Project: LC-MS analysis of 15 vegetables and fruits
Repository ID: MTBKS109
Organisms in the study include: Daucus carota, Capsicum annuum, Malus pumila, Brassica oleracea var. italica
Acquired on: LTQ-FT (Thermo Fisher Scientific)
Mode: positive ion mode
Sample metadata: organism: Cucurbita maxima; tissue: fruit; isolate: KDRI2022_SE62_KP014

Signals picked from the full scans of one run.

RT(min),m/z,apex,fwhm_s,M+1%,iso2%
21.65,247.057,6.1e3,22,-,-
21.65,172.169,5.4e3,218,-,-
21.72,259.092,2.6e4,109,-,-
21.72,226.128,1.7e4,31,-,-
21.72,470.107,1.0e4,18,-,-
21.72,297.049,4.7e3,33,-,-
21.72,365.104,4.6e3,96,-,-
21.79,284.099,1.3e4,182,-,-
21.79,254.159,7.7e3,27,-,-
21.95,304.150,4.8e3,59,-,-
22.03,344.090,1.8e4,39,-,-
22.22,615.795,4.3e3,71,-,-
22.44,308.092,2.1e4,138,-,-
22.50,581.370,5.6e3,35,-,-
22.50,304.247,5.2e3,74,-,-
22.50,372.128,3.7e3,27,-,-
22.50,736.393,3.4e3,61,-,-
22.65,285.220,3.1e3,65,-,-
22.72,204.134,1.2e4,24,-,-
22.72,967.418,6.6e3,46,-,-
22.72,846.077,4.6e3,30,-,-
23.07,388.109,1.8e4,18,40,-
23.14,614.161,6.5e3,67,-,-
23.14,175.023,4.7e3,21,-,-
23.14,221.149,3.0e3,67,-,-
23.26,268.104,3.3e3,54,-,-
23.26,232.980,3.0e3,93,-,-
23.31,268.061,3.1e3,54,-,-
23.39,273.094,3.6e3,97,-,-
23.39,182.985,3.4e3,35,-,-
23.48,747.083,1.3e4,40,-,-
23.48,751.770,5.5e3,100,-,-
23.48,498.064,3.4e3,54,-,-
23.56,205.064,3.1e4,25,-,-
23.56,457.184,1.8e4,25,-,-
23.56,221.092,6.9e3,15,-,-
23.63,489.145,2.1e4,13,-,-
23.63,328.138,5.2e3,72,-,-
23.68,497.197,3.6e4,21,22,-
23.68,388.180,1.6e4,18,-,-
